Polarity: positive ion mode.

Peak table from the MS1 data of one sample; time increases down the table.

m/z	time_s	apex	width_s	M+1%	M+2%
207.072	229	2.4e1	5	-	-
186.960	229	1.4e1	3	-	-
603.137	230	5.6e1	6	-	-
263.151	230	1.8e1	2	-	-
597.152	231	5.6e1	4	-	-
634.059	231	5.3e1	5	-	-
141.962	231	3.6e1	4	-	-
607.603	231	3.6e1	4	-	-
933.266	231	2.0e1	4	-	-
1216.239	231	3.1e1	6	-	-
1193.306	231	1.7e1	3	-	-
431.287	231	1.7e1	5	-	-
339.550	231	1.4e1	4	-	-
600.111	232	3.1e1	4	-	-
1200.229	232	2.5e1	4	-	-
601.624	232	1.1e1	4	-	-
1198.225	232	5.4e1	3	-	-
422.169	232	5.3e1	3	-	-
341.141	232	3.8e1	4	-	-
592.123	233	4.1e1	3	-	-
302.216	233	2.6e1	3	-	-
649.114	235	3.1e1	4	-	-
645.176	235	2.0e1	4	-	-
626.162	236	2.0e1	5	-	-
628.172	236	1.7e1	3	-	-
787.210	237	4.9e1	3	-	-
589.338	237	2.5e1	3	-	-
177.059	238	2.7e1	3	-	-
640.280	238	6.1e1	4	-	-
158.965	238	5.3e1	5	-	-
111.024	238	2.4e1	7	-	-
155.005	238	1.5e1	6	-	-
263.145	240	2.3e1	3	-	-
442.138	241	5.8e1	3	-	-
128.955	241	2.4e1	7	-	-
141.964	242	5.7e1	12	-	-
272.117	242	4.0e1	3	-	-
416.246	243	5.0e1	3	-	-
432.278	243	3.3e1	4	-	-
619.074	243	2.5e1	4	-	-
433.121	244	4.2e1	4	-	-
549.166	244	1.6e1	3	-	-
1294.210	244	5.9e1	3	-	-
956.158	244	4.2e1	4	-	-
1072.128	245	1.9e1	3	-	-
1408.206	245	6.4e1	3	-	-
293.071	245	5.3e1	3	-	-
436.023	245	3.8e1	3	-	-
481.989	246	2.1e1	4	-	-
610.270	247	4.9e1	3	-	-
169.054	247	2.3e1	3	-	-
313.098	247	1.7e1	3	-	-
177.117	247	1.2e1	4	-	-
159.107	248	4.4e1	3	-	-
102.094	248	2.1e1	15	-	-
155.004	248	1.8e1	3	-	-
592.275	248	1.4e1	5	-	-
773.198	249	3.9e1	5	-	-
653.203	249	2.9e1	4	-	-
565.502	249	2.4e1	4	-	-
565.724	249	4.7e1	2	-	-
603.115	249	4.2e1	4	-	-
591.611	249	3.3e1	4	-	-
667.095	249	1.8e1	5	-	-
1747.385	250	5.6e1	4	-	-
1151.288	250	4.5e1	4	-	-
445.114	250	3.7e1	3	-	-
1746.353	250	2.7e1	3	-	-
330.564	250	2.2e1	4	-	-
604.133	250	1.2e1	5	-	-
665.086	250	3.2e1	4	-	-
592.615	250	3.2e1	4	-	-
664.080	251	3.7e1	5	-	-
932.130	251	1.8e1	3	-	-
158.968	252	3.3e1	3	-	-
644.301	252	1.5e1	4	-	-
757.218	253	6.2e1	6	-	-
634.236	253	4.0e1	3	-	-
102.097	253	2.3e1	2	-	-
113.970	253	3.6e1	7	-	-
177.060	253	3.0e1	4	-	-
593.172	254	3.3e1	4	-	-
113.966	254	3.2e1	10	-	-
111.024	254	2.0e1	5	-	-
449.112	255	6.4e1	5	-	-
111.021	255	2.1e1	3	-	-
449.118	256	6.3e1	5	-	-
235.560	256	4.8e1	3	-	-
1189.332	256	5.3e1	4	-	-
341.143	256	3.2e1	3	-	-
600.586	256	2.0e1	5	-	-
1784.498	257	5.6e1	3	-	-
595.412	257	3.8e1	3	-	-
470.258	257	4.6e1	3	-	-
618.150	257	2.3e1	6	-	-
1228.315	257	1.3e1	2	-	-
1214.307	257	1.1e1	4	-	-
325.050	258	1.3e1	6	-	-
186.968	259	1.6e1	5	-	-
338.091	259	3.8e1	2	-	-
